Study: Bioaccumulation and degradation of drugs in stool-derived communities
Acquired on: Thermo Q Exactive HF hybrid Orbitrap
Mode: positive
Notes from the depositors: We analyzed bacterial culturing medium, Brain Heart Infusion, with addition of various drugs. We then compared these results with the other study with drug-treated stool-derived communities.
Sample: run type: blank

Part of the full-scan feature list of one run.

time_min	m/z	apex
2.49	115.0505	6.2e4
2.49	280.9261	5.9e4
2.49	178.8811	4.9e4
2.49	175.0867	4.0e4
2.49	199.0923	3.8e4
2.49	196.1528	3.4e4
2.49	236.9985	3.2e4
2.49	191.0817	2.8e4
2.50	194.1177	2.8e5
2.50	105.0702	1.4e5
2.50	304.9261	9.7e4
2.50	215.1391	7.7e4
2.50	183.1492	4.0e4
2.50	185.1286	3.8e4
2.50	98.9845	2.7e4
2.51	88.1125	8.8e5
2.51	92.0710	1.2e5
2.51	214.0702	6.7e4
2.51	132.1101	5.0e4
2.51	139.0268	4.6e4
2.51	177.1487	4.3e4
2.52	248.0434	3.5e5
2.52	125.1304	3.3e5
2.52	226.0614	1.4e5
2.52	289.0702	1.2e5
2.52	155.1741	1.1e5
2.52	89.0714	1.1e5
2.52	271.0591	1.1e5
2.52	293.0409	1.1e5
2.52	62.0987	9.7e4
2.52	395.1548	9.4e4
2.52	267.0881	9.4e4
2.52	129.1388	9.0e4
2.52	202.0354	4.3e4
2.52	140.0710	3.1e4
2.52	73.0653	2.7e4
2.52	299.1188	4.6e5
2.52	162.9071	3.3e5
2.52	238.0880	3.2e5
2.52	316.0308	2.6e5
2.52	80.9483	1.9e5
2.52	107.9671	1.8e5
2.52	250.0438	1.0e5
2.52	411.0108	9.4e4
2.52	119.0837	6.3e4
2.52	318.0312	6.2e4
2.52	204.2265	6.0e4
2.52	156.9486	5.8e4
2.52	82.9454	5.6e4
2.52	62.9823	4.5e4
2.52	188.1283	4.4e4
2.52	175.9544	4.1e4
2.52	106.9509	3.5e4
2.53	306.0753	6.4e5
2.53	216.9228	3.1e5
2.53	374.0630	2.3e5
2.53	164.9301	2.2e5
2.53	442.0505	2.0e5
2.53	384.0184	1.8e5
2.53	198.9567	1.1e5
2.53	230.8945	6.8e4
2.53	165.0135	6.5e4
2.53	163.9072	4.6e4
2.53	162.0504	4.4e4
2.53	220.9347	4.1e4
2.53	199.1443	4.0e4
2.53	385.8409	3.6e4
2.54	242.9256	2.0e5
2.54	252.8764	1.6e5
2.54	510.0378	1.3e5
2.54	452.0060	8.5e4
2.54	519.9931	7.3e4
2.54	587.9805	6.2e4
2.54	76.0762	4.1e4
2.54	221.1385	3.4e4
2.54	75.0558	3.1e4
2.54	304.8945	7.5e5
2.54	372.8819	5.2e5
2.54	140.0681	1.4e5
2.54	352.8978	1.1e5
2.54	264.9285	7.8e4
2.54	331.8873	6.2e4
2.54	353.8695	6.2e4
2.54	72.0825	5.2e4
2.54	160.0970	4.9e4
2.54	245.1862	4.2e4
2.54	149.1173	3.1e4
2.55	166.1284	1.3e5
2.55	232.9177	1.2e5
2.55	132.0965	1.1e5
2.55	388.8520	1.0e5
2.55	139.0478	1.0e5
2.55	420.8851	9.7e4
2.55	131.0817	8.6e4
2.55	378.9005	7.4e4
2.55	379.9167	7.2e4
2.55	105.1106	7.0e4
2.55	576.8440	6.4e4
2.55	176.0659	6.0e4
2.55	157.0972	6.0e4
